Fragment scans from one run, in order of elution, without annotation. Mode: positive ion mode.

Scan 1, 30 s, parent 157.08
54.9472 <7>; 69.0698 <7>; 70.9418 <16>; 72.9370 <11>; 74.9375 <14>; 78.9968 <9>; 95.9733 <25>; 106.9919 <9>
111.9681 <100>; 113.9636 <19>; 115.9639 <54>; 125.9838 <7>; 139.9630 <12>; 157.0834 <32>

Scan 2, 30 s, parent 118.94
55.9345 <5>; 56.9424 <53>; 58.0651 <4>; 72.9370 <68>; 74.9526 <23>; 75.0258 <9>; 78.9984 <10>; 88.0040 <10>
90.9475 <28>; 91.0541 <100>; 102.0127 <9>; 113.9635 <19>; 115.9638 <22>; 118.9426 <19>

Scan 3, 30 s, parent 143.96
55.0544 <4>; 62.9292 <5>; 84.9374 <3>; 84.9595 <100>; 85.9452 <5>; 97.1010 <6>; 98.9613 <3>; 103.9554 <31>
104.0084 <7>; 108.9612 <5>; 114.9647 <4>; 121.9659 <11>; 122.0189 <8>; 126.9719 <7>

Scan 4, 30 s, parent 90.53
56.9650 <100>; 61.0074 <13>; 65.0386 <13>; 70.0126 <17>; 70.9803 <3>; 72.0807 <13>; 72.9370 <100>; 79.0177 <3>

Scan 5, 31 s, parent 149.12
59.0493 <49>; 72.9370 <17>; 73.0647 <100>; 89.9397 <28>; 104.0085 <13>; 105.0332 <8>; 112.9555 <8>; 113.9405 <7>
113.9634 <34>; 121.0283 <31>; 122.0190 <11>; 130.9662 <45>; 131.9297 <11>; 132.0034 <41>

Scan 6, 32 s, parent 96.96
56.0496 <27>; 56.9424 <7>; 56.9651 <100>; 61.0071 <8>; 67.9958 <11>; 69.0333 <6>; 70.0125 <10>; 70.9417 <78>
71.9401 <11>; 72.9370 <28>; 77.0010 <45>; 79.0540 <15>; 86.0062 <45>; 88.9523 <40>

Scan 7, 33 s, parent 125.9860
67.9349 <36>; 72.9370 <13>; 79.0541 <15>; 81.0334 <19>; 81.0697 <51>; 84.9374 <18>; 84.9595 <100>; 85.9452 <31>
89.9399 <13>; 108.9610 <28>; 109.0284 <20>; 109.0647 <15>; 109.1013 <17>; 113.9637 <12>

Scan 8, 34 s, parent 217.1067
69.0699 <11>; 83.0490 <25>; 101.0596 <11>; 111.0439 <49>; 111.1167 <7>; 114.9839 <6>; 130.9785 <12>; 132.9943 <12>
155.0700 <100>; 158.9738 <15>; 173.0806 <82>; 176.9842 <18>; 199.0965 <8>; 217.1064 <65>

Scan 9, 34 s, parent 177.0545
55.9346 <7>; 72.9371 <8>; 96.9608 <31>; 97.9687 <14>; 107.9502 <6>; 113.9636 <43>; 114.9714 <9>; 117.9347 <12>
128.9505 <28>; 130.9788 <6>; 135.9453 <9>; 141.9585 <20>; 149.0232 <100>; 150.0266 <6>

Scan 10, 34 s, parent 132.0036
72.9371 <100>; 75.0259 <3>; 78.9988 <7>; 79.9964 <3>; 88.0041 <11>; 89.0018 <5>; 90.9476 <7>; 98.9610 <2>
113.9636 <71>; 114.9653 <3>; 115.9640 <20>; 117.9595 <10>; 127.9791 <3>

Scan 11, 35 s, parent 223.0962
72.9370 <5>; 97.9687 <25>; 113.9636 <49>; 127.9791 <3>; 137.9638 <3>; 141.9585 <60>; 149.0232 <100>; 150.0265 <5>
159.9688 <3>; 177.0544 <9>

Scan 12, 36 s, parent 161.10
56.9425 <11>; 72.9370 <18>; 75.0260 <4>; 84.9596 <27>; 97.9687 <25>; 98.9613 <6>; 99.9690 <10>; 113.9636 <100>
114.9653 <19>; 117.9794 <6>; 118.0318 <7>; 127.9795 <6>; 133.0646 <13>; 141.9585 <9>

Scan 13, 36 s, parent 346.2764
75.0260 <100>; 89.0415 <4>; 93.0365 <9>; 117.0727 <12>; 230.2112 <6>; 242.2290 <4>; 286.2191 <59>; 287.2213 <7>
304.2296 <26>; 305.2322 <6>

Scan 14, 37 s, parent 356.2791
118.0776 <21>; 133.0650 <3>; 133.1006 <2>; 159.0802 <7>; 159.1168 <3>; 160.1243 <6>; 161.0958 <100>; 162.0991 <8>
175.1115 <6>; 176.1194 <33>; 177.0908 <47>; 249.1845 <85>; 250.1883 <8>

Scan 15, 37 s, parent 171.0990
69.0698 <10>; 72.9370 <33>; 84.9594 <8>; 89.9398 <27>; 96.9609 <10>; 99.9478 <11>; 109.9586 <9>; 112.9557 <19>
113.9634 <13>; 128.9507 <20>; 129.9589 <20>; 130.0076 <7>; 130.9663 <100>; 171.0990 <11>

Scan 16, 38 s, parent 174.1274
83.0491 <15>; 94.9653 <21>; 109.1010 <17>; 113.9401 <16>; 113.9636 <48>; 122.0193 <13>; 126.9548 <15>; 130.9664 <19>
131.9297 <19>; 132.0035 <60>; 132.9581 <17>; 133.9269 <61>; 155.9743 <22>; 174.1275 <100>

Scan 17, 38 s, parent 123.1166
56.9650 <49>; 61.0074 <93>; 67.0541 <5>; 70.0126 <100>; 70.9804 <2>; 77.0203 <2>; 79.0178 <35>; 79.0541 <7>
81.0698 <12>; 86.0255 <3>; 95.0491 <17>; 123.1167 <5>

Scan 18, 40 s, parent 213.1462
84.9596 <44>; 85.9453 <6>; 92.9664 <13>; 108.9613 <18>; 113.9406 <22>; 113.9633 <28>; 125.9639 <14>; 125.9858 <14>
126.9715 <22>; 131.9296 <100>; 131.9505 <15>; 154.9665 <64>; 172.9768 <12>; 213.1461 <20>

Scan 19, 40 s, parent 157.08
56.9650 <9>; 69.0698 <11>; 70.9417 <12>; 72.9369 <11>; 74.9375 <17>; 78.9969 <10>; 93.0699 <7>; 95.9732 <24>
106.9918 <15>; 111.9681 <100>; 113.9635 <19>; 115.9639 <68>; 139.9629 <12>; 157.0833 <44>

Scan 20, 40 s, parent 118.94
56.9424 <21>; 56.9648 <8>; 72.9370 <29>; 74.9526 <7>; 75.0259 <8>; 77.0227 <4>; 88.0039 <10>; 90.9474 <10>
91.0540 <100>; 100.9569 <4>; 102.0128 <3>; 113.9635 <18>; 115.9639 <23>; 118.9426 <9>

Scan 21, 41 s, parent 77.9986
56.9648 <24>; 61.0106 <27>; 63.9978 <100>

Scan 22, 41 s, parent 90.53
56.9650 <100>; 61.0074 <8>; 65.0387 <13>; 70.0125 <9>; 70.9802 <8>; 72.0808 <15>; 72.9370 <65>

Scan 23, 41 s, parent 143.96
55.0545 <4>; 62.9292 <4>; 70.0124 <3>; 83.0854 <3>; 84.9375 <4>; 84.9596 <100>; 85.9454 <6>; 97.1010 <4>
103.9555 <32>; 104.0085 <9>; 108.9612 <6>; 121.9660 <11>; 122.0191 <8>; 126.9719 <7>

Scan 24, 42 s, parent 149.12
59.0493 <52>; 72.9371 <11>; 73.0647 <100>; 89.9398 <19>; 104.0085 <12>; 105.0328 <7>; 112.9556 <7>; 113.9402 <5>
113.9636 <20>; 121.0283 <30>; 122.0191 <10>; 130.9663 <31>; 131.9296 <8>; 132.0034 <36>

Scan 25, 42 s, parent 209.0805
57.0701 <3>; 59.0493 <23>; 84.9596 <100>; 93.0699 <2>; 113.9637 <4>; 121.0648 <4>; 125.9861 <17>; 131.0486 <2>
141.9592 <3>; 144.9586 <2>; 145.0289 <3>; 149.0601 <8>; 177.0550 <10>; 191.0698 <3>

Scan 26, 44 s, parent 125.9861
67.9349 <35>; 79.0540 <14>; 80.9924 <5>; 81.0332 <15>; 81.0698 <33>; 84.9374 <20>; 84.9596 <100>; 85.9453 <36>
89.9398 <24>; 108.9615 <21>; 109.0282 <13>; 109.0646 <12>; 109.1010 <17>; 111.0202 <5>

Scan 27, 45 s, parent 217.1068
69.0699 <11>; 83.0490 <20>; 89.0596 <6>; 101.0595 <10>; 111.0438 <50>; 130.9787 <10>; 132.9943 <7>; 155.0699 <100>
156.0733 <6>; 158.9736 <9>; 173.0806 <83>; 176.9836 <12>; 199.0965 <7>; 217.1064 <62>

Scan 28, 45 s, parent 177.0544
55.9346 <8>; 72.9370 <7>; 89.9398 <6>; 96.9608 <31>; 97.9686 <9>; 107.9501 <6>; 113.9635 <31>; 114.9714 <9>
117.9345 <15>; 128.9505 <30>; 135.9451 <11>; 141.9583 <13>; 149.0231 <100>; 150.0263 <6>

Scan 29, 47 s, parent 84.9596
56.9648 <100>; 59.9946 <13>; 67.0543 <37>; 84.9596 <69>

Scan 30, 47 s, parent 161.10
56.9424 <11>; 72.9370 <18>; 75.0260 <6>; 84.9595 <37>; 97.9686 <21>; 98.9611 <8>; 99.9689 <14>; 113.9635 <100>
114.9652 <19>; 115.9633 <6>; 117.9794 <9>; 118.0317 <9>; 133.0646 <17>; 141.9585 <9>

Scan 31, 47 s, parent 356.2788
118.0774 <19>; 159.0804 <5>; 159.1165 <3>; 160.1245 <3>; 161.0958 <100>; 162.0993 <5>; 175.1112 <2>; 176.1192 <35>
177.0907 <39>; 249.1843 <94>; 250.1871 <7>

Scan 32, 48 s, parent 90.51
56.9650 <100>; 61.0073 <8>; 65.0386 <15>; 70.0123 <15>; 70.9803 <9>; 72.0443 <2>; 72.0806 <15>; 72.9370 <67>
79.0175 <3>

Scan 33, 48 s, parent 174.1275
67.0541 <8>; 94.9654 <23>; 104.0085 <8>; 109.1013 <13>; 113.9402 <13>; 113.9634 <38>; 126.9555 <19>; 130.9663 <18>
131.9299 <23>; 132.0033 <70>; 132.9582 <17>; 133.9265 <46>; 155.9738 <13>; 174.1271 <100>

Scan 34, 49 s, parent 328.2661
75.0259 <57>; 98.9840 <58>; 117.0724 <3>; 172.8620 <8>; 190.8719 <29>; 208.8827 <27>; 218.8670 <46>; 222.8994 <2>
236.8773 <28>; 245.8632 <2>; 246.8618 <100>; 264.8721 <37>; 286.2187 <8>; 324.7596 <2>

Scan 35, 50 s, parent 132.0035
72.9370 <100>; 73.0647 <3>; 75.0259 <5>; 78.9988 <9>; 79.9966 <6>; 88.0041 <14>; 89.0018 <6>; 90.9476 <7>
105.0698 <2>; 113.9635 <73>; 114.9660 <3>; 115.9639 <27>; 117.9593 <13>; 127.9790 <4>

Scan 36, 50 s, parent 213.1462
83.9295 <7>; 84.9595 <73>; 92.9663 <7>; 108.9614 <13>; 110.9770 <13>; 113.9402 <35>; 113.9633 <26>; 125.9640 <17>
125.9863 <22>; 126.9717 <36>; 131.9296 <100>; 131.9507 <19>; 154.9666 <70>; 213.1459 <26>

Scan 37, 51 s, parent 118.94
56.9425 <20>; 56.9649 <19>; 61.0074 <7>; 70.0124 <4>; 72.9370 <23>; 74.9527 <8>; 75.0259 <10>; 82.0136 <21>
88.0041 <13>; 91.0541 <100>; 102.0129 <17>; 113.9636 <13>; 115.9640 <29>; 118.9429 <9>

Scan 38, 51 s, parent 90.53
56.9650 <100>; 61.0073 <7>; 62.0238 <5>; 65.0386 <6>; 70.0124 <11>; 70.9802 <5>; 71.0290 <9>; 72.0806 <5>
72.9370 <25>; 79.0177 <2>; 82.0135 <8>

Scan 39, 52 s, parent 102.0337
56.9650 <100>; 60.0446 <2>; 60.9578 <4>; 61.0074 <36>; 70.0125 <44>; 70.9803 <7>; 71.0290 <3>; 74.0599 <2>
74.0963 <6>; 77.0203 <3>; 79.0177 <16>; 82.0135 <3>; 84.9595 <23>; 86.0254 <3>

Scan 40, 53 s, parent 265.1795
84.9595 <31>; 87.1100 <6>; 128.1153 <7>; 133.1399 <6>; 177.0908 <76>; 179.0012 <14>; 182.9627 <37>; 197.0118 <7>
200.9728 <100>; 201.9749 <10>; 218.9832 <43>; 219.8978 <15>

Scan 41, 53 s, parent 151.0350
68.9821 <21>; 73.0647 <14>; 82.0136 <50>; 83.0142 <5>; 86.9926 <10>; 89.0596 <9>; 100.0242 <8>; 110.0085 <100>
111.0093 <12>; 114.9874 <6>; 128.0190 <26>; 129.0199 <4>; 132.0034 <5>; 135.1013 <5>

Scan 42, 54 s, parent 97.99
56.9650 <100>; 61.0073 <5>; 70.0125 <4>; 71.9401 <2>; 72.9371 <41>; 77.9986 <13>; 81.0698 <4>; 82.9963 <4>
87.0040 <13>; 90.9476 <14>

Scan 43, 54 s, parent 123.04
56.9650 <43>; 61.0074 <93>; 68.9821 <17>; 69.9829 <2>; 70.0125 <100>; 70.9803 <3>; 77.0202 <6>; 79.0177 <29>
82.0136 <19>; 86.0255 <4>; 86.9926 <16>; 87.9931 <2>; 95.0490 <2>; 100.0242 <4>

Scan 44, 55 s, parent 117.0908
56.9650 <34>; 58.9980 <3>; 59.0494 <4>; 70.9804 <2>; 72.0808 <2>; 73.0123 <4>; 75.0260 <12>; 82.0136 <100>
88.0755 <5>; 89.0595 <2>; 91.0228 <5>; 100.0242 <26>; 100.9909 <8>; 114.0398 <4>

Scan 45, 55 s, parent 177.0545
72.9371 <8>; 78.9970 <9>; 96.9609 <33>; 97.9687 <17>; 106.9918 <12>; 112.0061 <7>; 113.9636 <51>; 114.9715 <11>
117.9346 <16>; 128.9505 <31>; 131.0013 <9>; 135.9450 <10>; 141.9584 <24>; 149.0231 <100>

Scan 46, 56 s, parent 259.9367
84.9595 <34>; 84.9958 <5>; 129.0222 <19>; 147.0326 <15>; 173.0483 <100>; 190.9451 <5>; 191.0587 <64>; 198.9400 <6>
199.9411 <31>; 200.9369 <52>; 217.9517 <23>; 218.9481 <39>; 219.0536 <86>; 219.8975 <9>

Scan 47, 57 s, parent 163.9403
56.9651 <5>; 74.9528 <5>; 82.0138 <100>; 83.0143 <6>; 84.9597 <52>; 85.9630 <8>; 86.9558 <11>; 86.9639 <7>
100.0243 <22>; 100.9909 <7>; 105.0335 <6>; 118.9425 <8>; 145.0344 <7>; 146.9965 <9>

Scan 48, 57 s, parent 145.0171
68.9821 <16>; 82.0137 <33>; 83.0142 <7>; 84.0113 <7>; 84.9596 <17>; 86.9557 <7>; 86.9926 <12>; 88.9524 <50>
110.0085 <100>; 111.0094 <29>; 112.0061 <30>; 128.0190 <26>; 129.0204 <8>; 130.0077 <8>

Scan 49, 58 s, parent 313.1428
84.9596 <23>; 91.0542 <63>; 149.0232 <34>; 156.8889 <5>; 174.9000 <59>; 192.9104 <7>; 201.8984 <7>; 202.8948 <71>
214.9171 <7>; 220.9053 <17>; 229.8929 <10>; 230.8897 <100>; 231.8903 <7>; 248.9001 <28>

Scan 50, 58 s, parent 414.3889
84.9595 <6>; 94.9350 <3>; 158.9277 <4>; 174.9001 <6>; 186.9225 <12>; 198.9393 <4>; 199.1185 <3>; 202.8945 <4>
214.9170 <100>; 216.9503 <12>; 218.9108 <6>; 229.8923 <3>; 230.8893 <16>; 232.9277 <16>

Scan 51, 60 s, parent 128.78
56.9651 <8>; 68.9822 <82>; 69.9829 <15>; 82.0136 <100>; 83.0142 <20>; 84.0110 <6>; 86.9926 <22>; 91.0226 <6>
96.0330 <7>; 100.0241 <10>; 100.9912 <5>; 105.0384 <6>; 110.0086 <74>; 111.0094 <17>

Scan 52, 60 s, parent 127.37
56.9650 <7>; 66.0189 <6>; 68.9822 <74>; 73.0122 <6>; 82.0136 <100>; 84.9597 <6>; 86.9927 <20>; 87.0279 <4>
91.0227 <4>; 96.0331 <9>; 100.0242 <11>; 100.9908 <5>; 105.0384 <6>; 110.0086 <78>

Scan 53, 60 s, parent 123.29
56.9650 <47>; 61.0075 <88>; 68.9822 <20>; 69.9829 <3>; 70.0126 <100>; 70.9804 <2>; 77.0203 <5>; 79.0178 <37>
82.0137 <18>; 83.0142 <2>; 86.0256 <4>; 86.9927 <14>; 88.0230 <2>; 100.0243 <2>

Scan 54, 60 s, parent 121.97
56.9650 <40>; 61.0074 <100>; 68.9821 <7>; 70.0125 <99>; 70.9803 <2>; 77.0203 <7>; 79.0177 <29>; 82.0136 <7>
84.9596 <27>; 86.0255 <4>; 86.9926 <6>; 104.0704 <3>

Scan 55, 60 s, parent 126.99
56.9650 <6>; 66.0189 <2>; 68.9821 <35>; 82.0136 <50>; 84.9596 <100>; 85.9630 <3>; 86.9926 <13>; 100.0242 <7>
110.0086 <39>

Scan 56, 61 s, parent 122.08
56.9650 <41>; 61.0075 <85>; 68.9822 <23>; 70.0126 <100>; 70.9804 <2>; 77.0203 <4>; 79.0178 <39>; 82.0137 <13>
84.9596 <11>; 86.0256 <3>; 86.9926 <15>; 88.0231 <2>; 104.0705 <8>; 122.0811 <7>

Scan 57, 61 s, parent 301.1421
84.9596 <66>; 186.9225 <25>; 190.9155 <20>; 190.9433 <8>; 198.8899 <35>; 200.9386 <6>; 214.9177 <81>; 215.0952 <6>
218.9102 <100>; 218.9397 <14>; 219.8970 <11>; 232.9265 <17>; 236.9211 <24>; 301.1412 <11>

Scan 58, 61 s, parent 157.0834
56.9650 <100>; 78.9970 <40>; 82.0137 <8>; 84.9596 <14>; 95.9732 <12>; 97.9912 <15>; 98.9752 <23>; 106.9918 <35>
110.0087 <13>; 110.0713 <10>; 111.0098 <6>; 111.9682 <25>; 115.9638 <12>; 157.0834 <72>

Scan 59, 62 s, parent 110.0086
56.9650 <86>; 61.0075 <82>; 70.0126 <100>; 70.9803 <3>; 72.9371 <4>; 77.0203 <3>; 79.0178 <38>; 86.0256 <2>

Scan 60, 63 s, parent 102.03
56.9650 <100>; 60.9579 <4>; 61.0074 <31>; 70.0125 <38>; 70.9804 <5>; 79.0177 <15>; 82.0135 <2>; 84.9596 <37>

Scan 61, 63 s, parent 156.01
56.9650 <100>; 68.9820 <6>; 70.9804 <6>; 72.9370 <36>; 82.0137 <13>; 84.9597 <10>; 90.9475 <5>; 97.9912 <21>
103.0410 <4>; 110.0086 <32>; 110.0712 <34>; 113.9635 <74>; 115.9639 <11>; 128.0191 <8>

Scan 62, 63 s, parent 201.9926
56.9650 <9>; 60.9866 <9>; 78.9969 <29>; 84.9596 <79>; 101.9497 <13>; 102.0131 <10>; 113.9635 <16>; 115.0066 <21>
130.0078 <100>; 133.0168 <10>; 141.9584 <11>; 161.0119 <77>; 162.9493 <15>; 175.0812 <17>

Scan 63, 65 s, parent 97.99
56.9650 <100>; 61.0073 <2>; 70.0124 <6>; 70.9801 <3>; 72.9369 <8>; 82.0286 <41>

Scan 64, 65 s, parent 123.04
56.0497 <3>; 56.9649 <47>; 61.0074 <85>; 68.9821 <16>; 69.9827 <2>; 70.0125 <100>; 70.9803 <2>; 77.0201 <4>
79.0177 <40>; 82.0135 <17>; 86.0254 <2>; 86.9925 <9>; 88.0229 <3>; 104.0702 <11>

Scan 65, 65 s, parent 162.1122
84.9595 <100>; 103.0387 <3>; 125.9861 <10>; 162.1122 <18>

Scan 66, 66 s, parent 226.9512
60.0557 <3>; 84.9595 <11>; 90.9765 <100>; 98.9752 <6>; 99.9691 <9>; 117.9799 <3>; 121.9690 <6>; 138.9955 <15>
143.9589 <3>; 145.9295 <6>; 163.9395 <5>; 163.9910 <15>; 181.0173 <14>; 190.9445 <14>

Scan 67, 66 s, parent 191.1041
59.0494 <8>; 82.0136 <12>; 84.9596 <54>; 102.0128 <7>; 105.9628 <24>; 110.0086 <100>; 114.9586 <4>; 125.9860 <7>
128.0191 <24>; 131.0013 <20>; 132.9025 <5>; 149.9527 <14>; 155.9965 <14>; 173.0230 <7>

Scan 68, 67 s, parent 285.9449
60.0557 <13>; 61.0844 <4>; 79.9331 <4>; 84.9595 <10>; 110.1067 <4>; 138.9955 <27>; 163.9908 <43>; 164.2023 <5>
181.0171 <100>; 190.9276 <5>; 202.8940 <9>; 230.8920 <7>

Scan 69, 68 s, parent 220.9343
60.0557 <5>; 78.9969 <11>; 84.9596 <7>; 90.9765 <47>; 102.0132 <5>; 115.9751 <7>; 130.0078 <100>; 131.0112 <5>
133.0017 <8>; 148.0185 <6>; 150.9821 <5>; 157.9969 <5>; 162.1123 <25>; 175.0236 <7>

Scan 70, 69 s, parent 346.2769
60.0557 <31>; 75.0259 <100>; 90.9763 <2>; 93.0365 <4>; 117.0729 <17>; 125.9451 <2>; 214.0011 <4>; 214.9172 <3>
230.2118 <3>; 286.2190 <74>; 287.2206 <4>; 294.9159 <3>; 304.2285 <25>; 305.2322 <3>

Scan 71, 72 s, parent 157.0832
56.9649 <12>; 60.0557 <2>; 60.9863 <2>; 69.0695 <3>; 70.9416 <3>; 78.9969 <19>; 93.0697 <3>; 95.9731 <10>
106.9917 <18>; 110.0709 <15>; 111.9680 <24>; 115.9637 <9>; 139.1117 <2>; 157.0832 <100>

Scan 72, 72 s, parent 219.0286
60.0558 <7>; 78.9969 <12>; 102.0127 <4>; 113.9745 <5>; 114.9587 <8>; 130.0077 <100>; 131.0012 <34>; 131.9853 <7>
138.9697 <4>; 148.0181 <5>; 150.9812 <6>; 155.9964 <35>; 173.0231 <33>; 173.0459 <4>

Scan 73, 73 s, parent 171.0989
72.9370 <13>; 78.9969 <6>; 84.9596 <100>; 88.9525 <38>; 89.9397 <17>; 109.9587 <14>; 111.0096 <16>; 112.0061 <37>
128.9503 <11>; 129.9581 <12>; 130.0079 <42>; 130.0165 <8>; 130.9664 <55>; 171.0992 <72>

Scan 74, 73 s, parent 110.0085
56.9650 <80>; 61.0074 <77>; 67.0542 <2>; 70.0125 <100>; 70.9802 <5>; 72.9370 <22>; 77.0204 <7>; 77.9986 <17>
78.9987 <10>; 79.0178 <45>; 86.0254 <9>; 87.0039 <16>; 88.0040 <13>; 90.9475 <6>

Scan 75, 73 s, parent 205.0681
73.9446 <7>; 85.0283 <54>; 90.9763 <8>; 96.9608 <16>; 105.9345 <7>; 113.9633 <10>; 128.9506 <15>; 135.9450 <7>
141.9583 <8>; 145.9296 <31>; 149.0232 <30>; 160.0276 <8>; 163.9399 <28>; 205.0680 <100>

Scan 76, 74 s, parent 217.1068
60.0556 <8>; 69.0698 <13>; 83.0489 <23>; 89.0593 <3>; 90.9763 <8>; 101.0594 <8>; 111.0439 <52>; 111.1165 <4>
129.0695 <8>; 150.0134 <3>; 155.0699 <100>; 173.0805 <86>; 199.0964 <7>; 217.1056 <92>

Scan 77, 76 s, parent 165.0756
57.0335 <14>; 69.0334 <100>; 72.9369 <19>; 74.9527 <18>; 83.0490 <31>; 85.0282 <30>; 90.9475 <18>; 99.0438 <18>
111.0440 <16>; 118.9422 <24>; 124.9561 <16>; 142.9667 <17>; 147.0650 <19>; 165.0753 <19>

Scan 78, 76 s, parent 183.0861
56.9425 <6>; 69.0335 <66>; 72.9370 <13>; 83.0490 <17>; 85.0283 <10>; 97.9686 <30>; 99.0440 <8>; 104.1069 <9>
111.0440 <9>; 113.9636 <100>; 127.9792 <6>; 129.0544 <6>; 141.9585 <34>; 147.0650 <8>

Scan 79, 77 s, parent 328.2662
75.0259 <90>; 84.0439 <6>; 98.9840 <100>; 117.0727 <8>; 130.0495 <11>; 148.0599 <12>; 157.9653 <6>; 191.0224 <25>
232.0030 <10>; 237.0052 <8>; 237.0274 <6>; 246.8620 <6>; 268.0243 <6>; 286.2188 <10>

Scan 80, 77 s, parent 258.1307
60.0558 <22>; 69.0331 <4>; 76.0390 <4>; 85.0283 <11>; 97.0282 <4>; 129.1381 <22>; 130.1421 <4>; 144.1015 <4>
155.0673 <27>; 155.1174 <7>; 171.0625 <100>; 191.0222 <3>; 234.9385 <4>; 258.1304 <27>

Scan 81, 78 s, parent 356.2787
118.0777 <10>; 131.0013 <7>; 144.9808 <7>; 158.9961 <11>; 161.0959 <57>; 175.0576 <62>; 176.1194 <15>; 177.0414 <6>
177.0910 <26>; 191.0224 <24>; 192.0470 <14>; 203.0522 <11>; 205.0679 <100>; 249.1844 <43>

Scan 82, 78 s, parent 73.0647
50.1050 <8>; 52.7439 <10>; 55.0543 <67>; 56.0496 <12>; 57.4451 <8>; 73.0647 <100>

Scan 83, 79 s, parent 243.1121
60.0558 <100>; 69.0333 <19>; 70.0651 <4>; 81.0331 <18>; 85.0281 <7>; 104.1069 <30>; 111.0438 <7>; 112.0502 <45>
130.0077 <33>; 144.1018 <35>; 184.0632 <88>; 189.0133 <8>; 203.0522 <86>; 204.7886 <5>

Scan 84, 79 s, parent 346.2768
60.0557 <4>; 75.0260 <100>; 89.0416 <5>; 93.0365 <10>; 117.0728 <16>; 144.1018 <28>; 184.0642 <2>; 230.2117 <6>
242.2303 <5>; 286.2195 <61>; 286.2519 <2>; 287.2225 <7>; 304.2298 <31>

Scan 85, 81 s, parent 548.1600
80.0146 <2>; 81.8976 <2>; 181.9617 <3>; 184.0643 <5>; 202.0592 <3>; 203.0525 <6>; 205.0680 <12>; 206.0454 <100>
207.0517 <3>; 262.9684 <3>; 266.0090 <11>; 365.1044 <58>; 366.1074 <17>; 432.3207 <3>

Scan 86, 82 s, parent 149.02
59.0493 <3>; 73.0647 <7>; 84.0443 <100>; 85.0476 <9>; 102.0548 <19>; 121.0283 <4>; 130.0497 <31>; 131.0536 <4>
149.0231 <20>

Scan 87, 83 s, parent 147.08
69.0335 <3>; 84.0442 <100>; 85.0283 <3>; 102.0548 <18>; 130.0497 <45>

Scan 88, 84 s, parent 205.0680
85.0282 <4>; 86.0961 <4>; 104.1067 <1>; 113.9634 <1>; 138.0548 <4>; 144.1020 <11>; 145.1052 <36>; 145.9294 <5>
146.1067 <4>; 146.9727 <5>; 149.0231 <18>; 163.9395 <2>; 164.9842 <1>; 205.0680 <100>

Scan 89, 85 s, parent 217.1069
69.0699 <13>; 83.0490 <23>; 89.0593 <6>; 101.0596 <11>; 104.1067 <6>; 111.0439 <54>; 111.1162 <6>; 129.0696 <7>
131.0015 <9>; 155.0700 <100>; 158.1173 <42>; 173.0806 <80>; 199.0955 <10>; 217.1066 <56>

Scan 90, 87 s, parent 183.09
57.0336 <3>; 69.0335 <51>; 83.0490 <13>; 85.0282 <7>; 86.0962 <4>; 87.0439 <3>; 97.9685 <4>; 99.0439 <6>
104.1068 <100>; 111.0438 <7>; 113.9635 <5>; 129.0542 <6>; 141.9583 <3>; 147.0649 <11>

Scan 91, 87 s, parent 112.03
56.9650 <30>; 56.9994 <13>; 61.0073 <5>; 66.0045 <70>; 67.0543 <17>; 69.0697 <5>; 70.0124 <7>; 75.0096 <100>
82.0174 <11>; 83.0490 <8>; 84.0149 <36>; 91.0226 <7>; 95.0489 <6>; 95.0854 <5>

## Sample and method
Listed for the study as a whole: Bacteria, Fungi
Acquired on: Q Exactive Plus
Sample: extract: ethanol swab extract; material: surface swab extract (ethanol) of wetted wood coupon; method: reverse phase LC-MS/MS, Q Exactive Plus
Data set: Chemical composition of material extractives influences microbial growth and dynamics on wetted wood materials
